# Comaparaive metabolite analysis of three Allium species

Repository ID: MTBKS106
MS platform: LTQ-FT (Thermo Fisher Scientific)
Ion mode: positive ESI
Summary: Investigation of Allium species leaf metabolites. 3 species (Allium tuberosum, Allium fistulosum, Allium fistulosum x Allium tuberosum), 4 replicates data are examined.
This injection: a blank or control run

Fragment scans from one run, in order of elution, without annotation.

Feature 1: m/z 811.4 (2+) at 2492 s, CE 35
strong [>15%] | 736.6, 680.1, 737.5, 1164.6
weak [<15%] | 722.6, 681.0, 788.6, 666.1, 787.8, 1221.6

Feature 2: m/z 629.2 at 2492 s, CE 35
strong [>15%] | 611.3, 372.0, 610.4, 356.1, 371.1, 593.7, 583.5, 613.4, 223.2, 549.5

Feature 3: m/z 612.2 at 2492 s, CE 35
strong [>15%] | 450.2, 399.2, 398.3, 449.3, 579.3, 397.3, 448.3
weak [<15%] | 438.2, 451.2, 437.2

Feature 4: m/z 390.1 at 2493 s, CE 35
strong [>15%] | 372.4, 307.9, 137.1, 371.3, 343.4, 374.7, 349.2, 296.2, 354.1, 165.1

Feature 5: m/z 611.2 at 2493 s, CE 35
strong [>15%] | 449.2, 398.3, 397.4, 448.2, 578.3
weak [<15%] | 437.2, 450.3, 195.1, 366.3, 399.3

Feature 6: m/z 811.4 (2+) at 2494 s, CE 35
strong [>15%] | 736.6, 680.1, 737.5
weak [<15%] | 1164.5, 722.7, 787.9, 788.5, 681.0, 1165.5, 665.8

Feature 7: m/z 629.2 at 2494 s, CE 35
strong [>15%] | 372.0, 610.5, 370.9, 611.3, 446.1, 356.1, 224.2, 593.6, 549.5, 612.1

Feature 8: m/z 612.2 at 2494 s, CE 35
strong [>15%] | 450.2, 399.2, 398.3, 449.2, 579.2, 397.2, 448.2
weak [<15%] | 451.3, 438.3, 367.3

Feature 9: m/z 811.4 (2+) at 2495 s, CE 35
strong [>15%] | 736.6, 680.1, 737.5, 788.1, 1164.5, 722.6
weak [<15%] | 666.0, 1165.5, 681.0, 1065.5

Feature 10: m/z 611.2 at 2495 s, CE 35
strong [>15%] | 398.3, 449.2, 397.3, 448.2, 578.3, 195.1, 399.3
weak [<15%] | 450.3, 437.2, 366.2

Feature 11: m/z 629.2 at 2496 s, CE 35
strong [>15%] | 610.3, 372.1, 611.1, 549.5, 223.1, 371.1, 356.1, 445.8, 583.1, 224.1

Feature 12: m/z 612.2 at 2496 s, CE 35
strong [>15%] | 450.2, 399.2, 398.2, 449.2, 579.2, 397.2, 448.1
weak [<15%] | 451.3, 438.2, 196.2

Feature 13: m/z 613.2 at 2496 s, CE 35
strong [>15%] | 448.3, 451.2, 399.3, 450.2, 400.2, 398.2, 580.2, 449.3
weak [<15%] | 439.3, 195.2

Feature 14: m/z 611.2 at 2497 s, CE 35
strong [>15%] | 398.2, 449.3, 397.2, 448.2, 578.3, 450.2, 399.3, 195.0
weak [<15%] | 369.3, 437.2

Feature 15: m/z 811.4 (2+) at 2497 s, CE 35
strong [>15%] | 736.6, 680.6, 679.8, 737.6, 788.1, 1164.6
weak [<15%] | 666.1, 1165.6, 1221.6, 723.1

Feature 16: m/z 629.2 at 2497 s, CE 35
strong [>15%] | 610.5, 611.4, 370.9, 372.0, 356.1, 355.2, 593.5, 445.9, 583.2, 592.3

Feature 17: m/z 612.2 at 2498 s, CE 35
strong [>15%] | 450.3, 399.3, 449.3, 398.2, 579.3, 397.2, 448.2
weak [<15%] | 195.0, 451.3, 367.3

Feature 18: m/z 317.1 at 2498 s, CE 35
strong [>15%] | 309.3, 301.4, 271.1, 223.1
weak [<15%] | 299.4, 242.7, 261.1, 298.4, 310.1, 234.5

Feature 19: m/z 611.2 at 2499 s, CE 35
strong [>15%] | 449.2, 398.2, 397.2, 448.2, 578.3, 450.3, 399.2
weak [<15%] | 195.2, 437.2, 369.2

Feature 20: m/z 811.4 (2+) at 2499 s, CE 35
strong [>15%] | 736.6, 680.1, 788.1, 737.6
weak [<15%] | 1164.5, 1165.6, 681.0, 722.3, 723.0, 793.1

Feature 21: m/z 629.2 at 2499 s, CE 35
strong [>15%] | 611.4, 371.1, 610.2, 355.2, 445.9, 597.2, 207.2, 537.1, 372.0, 356.1

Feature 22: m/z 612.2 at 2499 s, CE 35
strong [>15%] | 450.2, 399.3, 398.3, 449.3, 579.2, 397.3, 448.3
weak [<15%] | 438.2, 451.3, 437.2

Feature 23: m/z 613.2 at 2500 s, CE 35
strong [>15%] | 448.2, 451.2, 450.2, 400.3, 399.3, 398.3, 580.5, 449.3, 397.5, 579.8

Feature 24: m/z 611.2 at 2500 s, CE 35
strong [>15%] | 398.2, 449.2, 397.2, 448.2, 578.3, 450.3
weak [<15%] | 437.2, 195.1, 399.2, 366.3

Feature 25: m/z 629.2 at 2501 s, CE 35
strong [>15%] | 610.3, 611.3, 372.0, 593.8, 356.2, 370.7, 592.9, 613.7, 371.4, 598.9

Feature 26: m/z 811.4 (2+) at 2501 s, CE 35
strong [>15%] | 736.6, 680.6, 679.8, 737.5, 666.1, 788.1, 1164.5, 722.7
weak [<15%] | 1165.6, 1065.5

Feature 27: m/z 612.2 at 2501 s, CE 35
strong [>15%] | 450.3, 399.3, 398.3, 449.3, 579.2, 397.3, 448.2
weak [<15%] | 451.3, 438.3, 400.3

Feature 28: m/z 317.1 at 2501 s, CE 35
strong [>15%] | 309.0, 223.1, 299.2, 309.7, 271.2, 301.4, 260.9, 206.9, 273.0, 242.8

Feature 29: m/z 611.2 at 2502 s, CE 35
strong [>15%] | 398.3, 449.2, 397.2, 448.2, 578.3, 450.3
weak [<15%] | 195.1, 437.2, 399.3, 366.2

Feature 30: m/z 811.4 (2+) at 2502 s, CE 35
strong [>15%] | 737.1, 736.3, 679.9, 680.5, 788.2, 1164.5, 722.7, 1165.5, 666.1
weak [<15%] | 793.3

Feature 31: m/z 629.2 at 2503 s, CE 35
strong [>15%] | 610.8, 371.1, 372.0, 611.5, 593.8, 549.4, 356.2, 608.4, 223.1, 446.0

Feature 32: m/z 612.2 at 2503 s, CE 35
strong [>15%] | 450.2, 399.2, 398.2, 449.2, 579.3, 397.2, 448.3
weak [<15%] | 438.2, 195.1, 400.3

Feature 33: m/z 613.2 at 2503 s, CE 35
strong [>15%] | 448.2, 451.2, 450.3, 400.3, 399.2, 398.3, 580.2, 449.3, 195.1, 397.3

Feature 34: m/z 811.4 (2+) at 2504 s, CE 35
strong [>15%] | 736.4, 737.2, 680.1, 788.2, 722.7, 1164.6, 1165.6, 681.0
weak [<15%] | 1065.6, 1221.6

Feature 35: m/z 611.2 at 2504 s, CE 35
strong [>15%] | 398.3, 449.2, 397.3, 448.3, 578.3, 450.2
weak [<15%] | 437.3, 195.1, 366.3, 399.2

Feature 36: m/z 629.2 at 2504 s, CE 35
strong [>15%] | 610.5, 372.0, 371.0, 611.3, 445.9, 356.1, 593.9, 614.3, 619.5, 586.1

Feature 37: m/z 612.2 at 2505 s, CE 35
strong [>15%] | 450.2, 399.2, 398.2, 449.2, 579.2, 397.2, 448.1
weak [<15%] | 438.3, 195.2, 451.3

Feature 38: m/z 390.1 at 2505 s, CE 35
strong [>15%] | 298.0, 307.9, 371.7, 297.2, 372.3, 341.3, 321.9, 375.0, 164.2
weak [<15%] | 282.1

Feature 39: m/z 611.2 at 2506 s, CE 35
strong [>15%] | 398.3, 449.3, 397.3, 448.2, 578.3, 450.2
weak [<15%] | 399.3, 195.1, 437.3, 369.3

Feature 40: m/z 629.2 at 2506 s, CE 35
strong [>15%] | 611.2, 610.4, 370.9, 372.0, 445.6, 355.1, 593.4, 601.5, 556.2, 207.0

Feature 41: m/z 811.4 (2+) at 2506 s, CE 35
strong [>15%] | 737.0, 736.3, 679.9, 680.5, 788.1, 1164.5, 666.1, 722.6, 1165.6
weak [<15%] | 802.0

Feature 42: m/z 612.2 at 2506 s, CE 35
strong [>15%] | 399.2, 450.2, 449.3, 398.2, 579.3, 397.2, 400.4
weak [<15%] | 448.1, 451.3, 195.2

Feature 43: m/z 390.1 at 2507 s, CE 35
strong [>15%] | 372.3, 371.3, 308.0, 137.2, 375.0, 164.1, 373.3, 361.8, 165.1, 136.2

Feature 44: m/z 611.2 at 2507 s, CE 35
strong [>15%] | 398.3, 449.2, 397.2, 448.2, 578.2, 195.1, 399.2, 437.2, 450.2
weak [<15%] | 366.2

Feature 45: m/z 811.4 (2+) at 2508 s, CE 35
strong [>15%] | 736.6, 680.1, 788.2, 1164.6
weak [<15%] | 737.6, 666.1, 1165.6, 723.2, 681.1, 793.2

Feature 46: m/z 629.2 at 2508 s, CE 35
strong [>15%] | 611.3, 372.1, 610.3, 446.1, 593.6, 356.1, 371.4, 445.1, 355.2, 600.8

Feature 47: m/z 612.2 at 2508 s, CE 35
strong [>15%] | 450.2, 399.2, 398.2, 449.2, 579.2, 397.2, 448.2, 195.0
weak [<15%] | 451.3, 438.3

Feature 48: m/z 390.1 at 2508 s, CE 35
strong [>15%] | 372.4, 371.5, 307.9, 381.6, 137.0, 298.0, 251.7, 375.3, 165.1, 343.4

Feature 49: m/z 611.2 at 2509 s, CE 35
strong [>15%] | 398.3, 449.2, 397.3, 448.2, 578.3, 450.2, 399.3
weak [<15%] | 437.2, 195.1, 366.3

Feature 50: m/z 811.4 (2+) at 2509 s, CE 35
strong [>15%] | 736.6, 680.1, 737.5, 1164.5
weak [<15%] | 788.5, 723.1, 1165.5, 787.9, 793.2, 665.9

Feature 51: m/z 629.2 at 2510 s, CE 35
strong [>15%] | 611.3, 593.8, 610.5, 371.0, 371.9, 356.0, 415.3, 445.3, 355.1, 597.5

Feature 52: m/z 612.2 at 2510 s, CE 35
strong [>15%] | 450.3, 399.3, 398.3, 449.2, 579.2, 397.2
weak [<15%] | 448.2, 370.3, 451.4, 367.2

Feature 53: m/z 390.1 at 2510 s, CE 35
strong [>15%] | 372.3, 308.0, 137.1, 322.0, 371.4, 353.8, 346.2, 348.6, 306.8, 389.9

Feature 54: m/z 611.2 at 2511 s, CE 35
strong [>15%] | 449.3, 398.3, 448.2, 397.2, 578.3, 450.2
weak [<15%] | 195.1, 399.3, 437.2, 366.3

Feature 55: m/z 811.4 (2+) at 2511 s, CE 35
strong [>15%] | 736.6, 680.1, 737.5, 788.1, 1164.5
weak [<15%] | 666.1, 1165.6, 723.1, 681.0, 722.3

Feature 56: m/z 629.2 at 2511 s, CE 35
strong [>15%] | 356.1, 610.4, 611.4, 371.1, 372.1, 207.1, 355.1, 593.7, 583.2, 358.4

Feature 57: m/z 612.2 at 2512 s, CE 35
strong [>15%] | 450.2, 399.2, 398.2, 449.2, 579.3, 397.3, 448.2
weak [<15%] | 451.3, 400.3, 195.2

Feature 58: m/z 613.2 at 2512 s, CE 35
strong [>15%] | 448.2, 451.3, 450.3, 400.3, 399.3, 398.4, 580.3, 449.3, 397.3, 595.3

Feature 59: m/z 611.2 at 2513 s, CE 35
strong [>15%] | 449.2, 398.3, 448.2, 397.3, 578.3, 450.2
weak [<15%] | 437.1, 195.2, 366.3, 399.4

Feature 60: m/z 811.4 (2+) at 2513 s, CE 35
strong [>15%] | 736.6, 680.1, 1164.6, 737.5
weak [<15%] | 722.7, 787.9, 788.6, 1165.6, 681.0, 1221.6

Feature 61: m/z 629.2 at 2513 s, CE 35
strong [>15%] | 610.4, 611.5, 372.0, 355.1, 371.0, 594.0, 446.1
weak [<15%] | 207.1, 501.2, 356.1

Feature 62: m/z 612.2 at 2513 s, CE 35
strong [>15%] | 450.2, 399.2, 449.2, 398.2, 579.4, 397.2, 448.2
weak [<15%] | 451.2, 367.2, 438.1

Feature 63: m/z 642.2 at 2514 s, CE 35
strong [>15%] | 371.0, 355.0, 444.9, 267.1, 429.0, 623.2, 223.1
weak [<15%] | 613.3, 207.1, 281.1

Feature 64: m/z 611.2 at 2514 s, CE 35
strong [>15%] | 398.3, 449.2, 448.2, 397.2, 578.3
weak [<15%] | 450.3, 437.2, 399.3, 195.1, 366.3

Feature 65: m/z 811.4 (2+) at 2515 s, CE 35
strong [>15%] | 736.4, 737.0, 680.1, 788.1, 1164.6, 666.1, 681.1, 722.6, 1165.5
weak [<15%] | 1221.5

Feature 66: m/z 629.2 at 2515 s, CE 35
strong [>15%] | 610.5, 611.3, 223.0, 370.8, 371.9, 414.9, 594.1, 612.2, 267.4, 582.4

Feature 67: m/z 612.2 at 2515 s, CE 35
strong [>15%] | 450.2, 399.2, 449.2, 398.3, 579.3, 397.2
weak [<15%] | 438.2, 451.3, 448.2, 367.2

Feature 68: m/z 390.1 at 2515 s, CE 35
strong [>15%] | 372.3, 308.0, 137.1, 371.4, 354.2, 374.9, 346.2, 164.0, 344.4, 178.0

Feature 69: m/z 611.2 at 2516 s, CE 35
strong [>15%] | 398.2, 449.2, 448.2, 397.3, 578.3
weak [<15%] | 399.2, 195.2, 366.2, 450.3, 437.3

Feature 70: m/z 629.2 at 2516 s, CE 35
strong [>15%] | 610.8, 372.1, 611.5, 371.0, 593.1, 355.1, 594.0, 446.2, 356.1, 223.0

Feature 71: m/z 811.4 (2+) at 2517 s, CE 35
strong [>15%] | 736.6, 680.1, 737.5
weak [<15%] | 1164.5, 788.2, 681.0, 1165.5, 722.4, 793.2, 1221.6

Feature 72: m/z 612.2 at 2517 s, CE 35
strong [>15%] | 450.2, 399.2, 398.3, 449.2, 579.3, 397.3, 448.3
weak [<15%] | 438.2, 195.1, 451.2

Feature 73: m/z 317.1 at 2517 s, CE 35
strong [>15%] | 309.2, 299.0, 223.1, 261.0, 301.6, 301.0
weak [<15%] | 243.4, 271.0, 307.9, 310.1

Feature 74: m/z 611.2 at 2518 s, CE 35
strong [>15%] | 449.2, 398.2, 397.3, 448.2, 578.3, 399.2, 450.2, 437.2
weak [<15%] | 195.1, 366.4

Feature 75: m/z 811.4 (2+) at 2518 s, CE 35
strong [>15%] | 736.6, 680.1, 737.4, 788.1
weak [<15%] | 722.6, 1164.5, 666.1, 1165.5, 793.4, 681.1

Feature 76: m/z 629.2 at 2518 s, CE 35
strong [>15%] | 371.7, 611.2, 610.3, 593.8, 356.1, 223.1, 267.1, 446.0, 417.2, 596.0

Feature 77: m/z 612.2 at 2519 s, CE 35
strong [>15%] | 450.2, 399.3, 449.3, 398.3, 579.3, 397.2, 448.2
weak [<15%] | 195.1, 438.2, 451.3

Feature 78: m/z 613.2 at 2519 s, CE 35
strong [>15%] | 448.2, 451.3, 399.2, 400.3, 450.3, 398.2, 580.2, 449.2, 397.2
weak [<15%] | 595.3

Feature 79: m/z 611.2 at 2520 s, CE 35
strong [>15%] | 449.2, 398.2, 448.3, 397.2, 578.3, 450.2, 399.2
weak [<15%] | 437.2, 195.2, 369.2

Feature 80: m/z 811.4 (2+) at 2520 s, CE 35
strong [>15%] | 736.6, 680.1, 788.1, 1164.6
weak [<15%] | 737.5, 722.7, 666.1, 1165.5, 681.0, 793.1

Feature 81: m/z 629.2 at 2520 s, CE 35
strong [>15%] | 610.5, 371.3, 372.0, 611.5, 597.0, 355.6, 605.7, 354.7, 396.6, 463.5

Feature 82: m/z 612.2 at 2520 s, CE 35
strong [>15%] | 450.2, 399.3, 398.3, 449.2, 579.2, 397.4, 448.2
weak [<15%] | 451.2, 195.1, 367.2

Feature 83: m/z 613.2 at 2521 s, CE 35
strong [>15%] | 448.2, 451.2, 450.2, 400.2, 399.2, 398.3, 580.3, 449.3, 595.2
weak [<15%] | 397.2

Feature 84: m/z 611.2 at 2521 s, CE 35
strong [>15%] | 398.2, 449.2, 448.3, 397.3, 578.3, 195.1
weak [<15%] | 399.2, 369.2, 366.3, 450.2

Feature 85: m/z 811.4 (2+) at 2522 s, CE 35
strong [>15%] | 736.4, 737.1, 680.1, 788.1, 1164.5, 722.6, 681.0, 1165.6, 793.1, 665.8

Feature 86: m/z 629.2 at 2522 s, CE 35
strong [>15%] | 610.9, 415.7, 610.1, 372.0, 611.6, 223.1, 371.1, 446.0, 355.1, 614.0

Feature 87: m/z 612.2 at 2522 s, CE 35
strong [>15%] | 450.2, 399.2, 398.2, 449.3, 579.2, 397.2, 448.4
weak [<15%] | 438.2, 451.3, 580.3

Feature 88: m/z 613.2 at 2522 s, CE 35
strong [>15%] | 448.2, 451.2, 450.2, 400.3, 399.2, 398.2, 580.2, 449.2, 397.2
weak [<15%] | 595.3

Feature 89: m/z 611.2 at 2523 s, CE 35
strong [>15%] | 398.2, 449.2, 448.2, 397.2, 578.2
weak [<15%] | 450.3, 399.3, 366.2, 195.1, 437.1

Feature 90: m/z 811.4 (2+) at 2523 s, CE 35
strong [>15%] | 736.6, 680.1, 737.5, 1164.5
weak [<15%] | 787.9, 1165.6, 788.7, 722.7, 681.0, 801.9

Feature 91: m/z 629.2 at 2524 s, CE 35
strong [>15%] | 611.3, 610.4, 372.2, 370.9, 446.1, 356.0, 614.5, 593.1, 355.2, 582.9

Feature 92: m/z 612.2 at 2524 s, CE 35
strong [>15%] | 450.3, 399.2, 398.3, 449.3, 579.3, 397.2, 448.3
weak [<15%] | 438.2, 195.2, 370.3

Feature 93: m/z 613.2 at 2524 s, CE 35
strong [>15%] | 448.2, 451.2, 450.2, 398.4, 399.3, 400.2, 580.3, 449.2, 595.4
weak [<15%] | 452.2

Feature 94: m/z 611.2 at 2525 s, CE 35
strong [>15%] | 449.2, 398.3, 397.4, 448.2, 578.3, 450.2, 399.3, 195.1, 437.3
weak [<15%] | 369.2

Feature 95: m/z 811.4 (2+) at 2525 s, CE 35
strong [>15%] | 736.6, 680.1, 737.5, 1164.5
weak [<15%] | 666.0, 788.5, 1165.6, 787.8, 680.9, 801.8

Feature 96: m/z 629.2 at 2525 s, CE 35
strong [>15%] | 610.4, 371.0, 611.1, 371.9, 593.4, 583.2, 356.1, 585.1, 415.6, 223.0

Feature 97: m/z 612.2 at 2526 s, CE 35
strong [>15%] | 450.2, 399.2, 449.3, 398.2, 579.3, 397.2, 448.3, 451.2, 195.1
weak [<15%] | 438.2

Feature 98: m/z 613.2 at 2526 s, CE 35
strong [>15%] | 448.3, 450.3, 451.3, 399.3, 400.3, 398.3, 580.3, 449.3, 397.3
weak [<15%] | 595.3

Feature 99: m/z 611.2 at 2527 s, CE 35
strong [>15%] | 398.3, 449.2, 448.2, 397.3, 578.3, 195.1
weak [<15%] | 399.3, 450.2, 366.3, 437.2

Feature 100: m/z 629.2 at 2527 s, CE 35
strong [>15%] | 611.3, 610.4, 593.5, 371.2, 372.1, 356.1, 452.4, 582.5, 415.2, 355.2
